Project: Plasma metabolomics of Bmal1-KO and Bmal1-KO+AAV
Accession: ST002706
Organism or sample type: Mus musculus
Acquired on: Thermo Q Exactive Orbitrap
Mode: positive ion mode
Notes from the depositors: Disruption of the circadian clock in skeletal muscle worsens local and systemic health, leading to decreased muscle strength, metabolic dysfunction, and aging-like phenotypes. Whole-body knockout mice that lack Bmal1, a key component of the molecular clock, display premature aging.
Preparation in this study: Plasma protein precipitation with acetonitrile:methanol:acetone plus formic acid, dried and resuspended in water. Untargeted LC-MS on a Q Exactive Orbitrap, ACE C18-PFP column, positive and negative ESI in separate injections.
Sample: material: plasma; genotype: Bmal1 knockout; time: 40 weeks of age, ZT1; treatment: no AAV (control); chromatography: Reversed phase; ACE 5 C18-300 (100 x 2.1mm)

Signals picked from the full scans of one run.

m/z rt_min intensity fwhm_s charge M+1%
549.311 13.91 2.4e5 4 - -
289.659 13.91 4.3e5 5 2 35
541.327 13.91 3.2e5 4 2 65
302.184 13.91 2.1e5 5 2 49
301.167 13.91 2.1e5 5 2 35
289.142 13.91 3.3e5 5 - -
522.040 13.92 2.6e5 3 - -
81.521 13.92 1.5e5 2 - -
504.342 13.92 1.3e5 1 - -
549.819 13.92 1.1e5 5 - -
288.640 13.93 9.0e5 6 - -
90.526 13.93 6.8e5 2 - -
109.522 13.93 6.4e5 1 - -
289.641 13.93 5.1e5 3 2 41
281.156 13.93 4.5e5 5 2 21
98.014 13.93 2.9e5 1 - -
288.140 13.93 2.6e5 1 - -
84.064 13.93 2.6e5 2 - -
290.639 13.93 2.5e5 1 2 32
131.533 13.93 2.4e5 1 - -
550.313 13.93 1.9e5 3 2 55
102.536 13.93 1.8e5 37 - -
140.068 13.93 1.6e5 1 - -
111.522 13.93 1.5e5 1 - -
105.042 13.93 1.5e5 1 - -
310.154 13.93 1.4e5 1 - -
113.017 13.93 1.3e5 1 - -
293.178 13.93 1.3e5 5 2 46
542.324 13.93 1.1e5 1 - -
116.071 13.93 1.1e5 1 - -
89.507 13.94 1.2e5 3 - -
302.305 13.96 1.8e5 4 1 29
89.507 13.96 1.4e5 1 - -
327.231 13.96 8.4e5 3 1 25
249.086 13.96 1.5e5 3 1 15
205.097 13.97 1.4e5 3 1 12
572.369 13.98 9.8e5 3 1 32
504.341 14.01 3.1e5 5 1 33
389.110 14.01 2.3e5 3 1 35
506.321 14.01 1.2e5 3 1 28
